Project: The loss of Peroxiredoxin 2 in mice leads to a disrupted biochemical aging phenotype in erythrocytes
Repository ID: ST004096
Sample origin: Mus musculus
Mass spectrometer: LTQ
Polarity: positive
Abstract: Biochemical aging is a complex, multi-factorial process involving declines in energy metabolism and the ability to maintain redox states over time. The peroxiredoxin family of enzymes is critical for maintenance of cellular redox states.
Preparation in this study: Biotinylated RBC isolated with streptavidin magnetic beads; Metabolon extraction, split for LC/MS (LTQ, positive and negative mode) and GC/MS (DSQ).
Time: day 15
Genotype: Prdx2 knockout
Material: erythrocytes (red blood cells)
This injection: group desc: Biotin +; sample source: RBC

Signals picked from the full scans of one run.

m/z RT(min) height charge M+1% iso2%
790.3 5.71 2.8e5 1 48 -
781.8 5.71 2.3e5 - - -
475.4 5.71 2.2e5 1 33 7
794.3 5.72 2.4e5 1 56 -
718.3 5.72 7.8e4 1 44 -
419.1 5.73 1.4e5 - - -
548.1 5.74 3.1e5 1 38 10
524.4 5.74 7.4e4 1 45 -
399.1 5.74 8.7e4 1 23 -
804.5 5.75 2.6e5 1 58 -
440.1 5.78 1.8e5 1 32 -
839.5 5.78 8.8e4 1 78 24
370.1 5.78 1.2e5 1 26 -
740.3 5.79 2.7e5 1 43 17
344.0 5.79 6.1e4 - - -
484.1 5.80 1.3e6 1 29 6
489.4 5.80 1.6e5 1 33 8
868.7 5.80 1.1e5 1 41 -
810.5 5.82 1.1e6 1 47 16
868.2 5.82 7.1e4 - - -
809.8 5.82 2.4e5 - - -
370.1 5.84 2.3e5 1 27 8
102.2 5.84 2.2e5 1 9 -
786.5 5.85 1.2e5 1 52 -
832.5 5.86 3.4e5 1 56 17
808.5 5.86 2.3e5 - - -
831.7 5.86 9.5e4 - - -
130.2 5.86 6.4e4 - - -
768.3 5.87 2.8e5 1 48 15
830.5 5.87 9.0e4 - - -
785.7 5.87 6.1e4 - - -
780.5 5.87 3.1e5 1 58 -
766.3 5.88 5.4e5 1 47 -
797.3 5.89 7.3e5 1 33 11
450.0 5.89 2.9e5 1 25 6
498.2 5.89 1.1e5 1 29 -
394.5 5.89 9.6e4 - - -
796.2 5.89 8.5e4 - - -
391.1 5.90 1.7e6 1 23 5
413.3 5.90 2.4e5 1 25 8
407.5 5.90 1.9e5 1 25 -
406.6 5.90 7.0e4 - - -
387.9 5.92 8.5e4 1 26 -
758.5 5.93 1.6e6 1 48 13
716.3 5.95 8.4e4 1 46 -
101.1 5.97 8.7e4 - - -
764.5 5.97 7.4e4 - - -
338.4 5.98 8.9e4 - - -
454.0 5.99 9.0e5 1 29 6
417.3 5.99 8.5e5 - - -
408.8 5.99 3.4e5 - - -
762.5 6.00 8.5e5 1 35 -
748.4 6.00 2.3e5 1 26 11
856.3 6.00 9.9e4 - - -
705.5 6.00 7.6e4 - - -
496.0 6.00 7.3e4 - - -
395.1 6.00 2.9e7 1 24 4
811.0 6.00 9.1e6 1 52 15
411.5 6.00 3.4e6 1 13 -
410.5 6.00 8.4e5 - - -
802.5 6.00 6.9e5 - - -
826.3 6.00 2.0e5 - - -
749.3 6.00 6.8e4 1 36 -
818.9 6.00 6.5e4 - - -
805.1 6.01 3.1e7 - - -
806.6 6.01 1.9e7 - - -
786.6 6.01 1.6e6 1 59 23
784.5 6.01 7.5e5 - - -
785.7 6.01 6.4e5 - - -
409.9 6.01 6.1e5 - - -
801.6 6.01 3.1e5 - - -
408.4 6.01 2.0e5 - - -
800.9 6.01 1.9e5 - - -
793.5 6.01 1.0e5 1 65 -
799.5 6.01 1.0e5 - - -
742.3 6.02 3.8e5 1 66 27
826.7 6.02 2.2e5 1 55 -
413.9 6.02 8.1e4 - - -
495.2 6.02 6.2e4 - - -
418.4 6.02 2.1e5 - - -
495.5 6.02 1.0e5 1 21 -
453.3 6.03 1.9e5 - - -
359.3 6.03 1.6e5 - - -
426.1 6.03 9.5e4 - - -
512.2 6.04 9.6e4 1 29 8
829.7 6.04 9.9e4 - - -
829.0 6.04 7.6e4 - - -
160.9 6.06 1.1e5 - - -
804.2 6.08 9.4e4 - - -
789.5 6.09 1.7e5 - - -
409.1 6.09 4.8e5 - - -
812.5 6.09 6.8e4 - - -
738.3 6.10 8.2e4 1 44 25
409.0 6.10 5.9e5 - - -
819.4 6.10 1.2e5 1 63 25
198.9 6.11 2.5e5 - - -
790.5 6.12 7.0e4 - - -
206.7 6.12 1.7e5 - - -
326.7 6.13 6.7e4 - - -
172.9 6.14 6.3e5 - - -
200.9 6.14 1.2e5 - - -
328.8 6.14 6.7e4 - - -
391.1 6.15 1.7e5 - - -
410.3 6.15 1.1e5 - - -
174.9 6.15 3.7e5 - - -
177.0 6.15 2.2e5 - - -
484.0 6.15 1.7e5 1 28 -
805.5 6.15 1.6e5 - - -
804.7 6.15 1.0e5 - - -
207.9 6.15 7.6e4 - - -
615.6 6.15 7.5e4 - - -
102.2 6.16 2.7e5 - - -
176.1 6.16 1.0e5 - - -
810.6 6.16 8.7e4 - - -
206.0 6.16 8.3e4 - - -
411.1 6.16 2.0e5 - - -
174.3 6.16 8.8e4 - - -
483.4 6.16 6.1e4 - - -
307.0 6.17 7.6e4 - - -
571.6 6.17 6.7e4 - - -
194.8 6.18 2.4e5 - - -
784.5 6.18 2.1e5 1 57 -
549.5 6.18 7.9e4 - - -
148.9 6.18 5.0e5 - - -
435.8 6.18 9.7e4 - - -
302.6 6.18 8.5e4 - - -
748.5 6.19 6.5e4 - - -
180.1 6.20 2.3e5 - - -
401.4 6.20 1.5e5 - - -
338.3 6.20 8.8e4 1 34 -
355.2 6.21 1.8e5 - - -
208.7 6.21 1.5e5 - - -
412.3 6.21 9.3e4 - - -
402.4 6.21 6.8e4 1 42 21
180.8 6.21 9.0e5 - - -
666.2 6.21 1.1e5 1 42 -
834.3 6.21 7.5e4 1 71 -
833.4 6.21 7.1e4 - - -
423.0 6.23 4.1e5 1 34 -
434.4 6.24 2.7e5 - - -
859.0 6.24 1.2e5 1 81 -
186.9 6.24 1.1e5 - - -
857.7 6.24 1.1e5 - - -
825.3 6.24 7.3e4 - - -
422.3 6.24 6.2e4 - - -
829.5 6.24 3.0e5 1 36 -
435.8 6.24 2.8e5 1 38 -
852.5 6.24 1.4e5 - - -
806.4 6.24 1.4e5 1 60 -
441.3 6.24 1.2e5 1 46 -
856.7 6.24 9.4e4 - - -
419.0 6.25 1.9e6 1 26 6
764.3 6.25 1.6e5 1 51 -
828.6 6.25 1.4e5 - - -
854.9 6.25 1.3e5 1 76 -
477.8 6.25 7.8e4 - - -
853.4 6.26 4.7e5 1 48 -
830.3 6.26 1.2e5 - - -
155.1 6.26 7.4e4 - - -
811.6 6.27 7.5e4 - - -
163.1 6.27 6.3e4 - - -
410.7 6.27 7.3e4 - - -
204.1 6.28 1.2e5 - - -
101.2 6.28 1.1e5 - - -
433.3 6.28 8.5e4 - - -
164.9 6.29 4.4e5 1 16 27
196.9 6.29 1.8e5 - - -
805.4 6.29 1.6e5 - - -
200.1 6.29 6.2e4 - - -
204.7 6.30 3.2e5 - - -
336.8 6.31 1.2e5 - - -
411.8 6.31 9.9e4 - - -
203.1 6.31 8.1e4 - - -
246.0 6.31 6.2e4 - - -
202.0 6.33 7.7e4 - - -
172.1 6.33 6.4e4 - - -
324.3 6.33 1.8e5 1 26 -
234.1 6.35 7.8e4 - - -
130.2 6.36 1.2e5 - - -
124.2 6.36 6.3e4 - - -
135.1 6.38 1.8e5 - - -
136.2 6.38 6.2e4 - - -
168.1 6.39 9.0e4 - - -
198.0 6.39 1.6e5 - - -
195.8 6.41 6.6e5 - - -
151.1 6.43 2.9e5 - - -
150.1 6.43 1.2e5 - - -
169.1 6.43 1.2e5 - - -
182.1 6.43 1.2e5 - - -
185.1 6.43 8.3e4 - - -
152.1 6.43 9.8e4 - - -
369.3 6.44 7.4e4 - - -
147.1 6.44 6.4e4 - - -
194.0 6.44 6.3e4 - - -
209.8 6.47 1.0e5 - - -
394.5 6.47 9.9e4 - - -
164.1 6.47 1.5e5 - - -
148.1 7.37 2.2e5 - - -
147.1 7.37 1.0e5 - - -
105.1 7.37 7.2e4 - - -
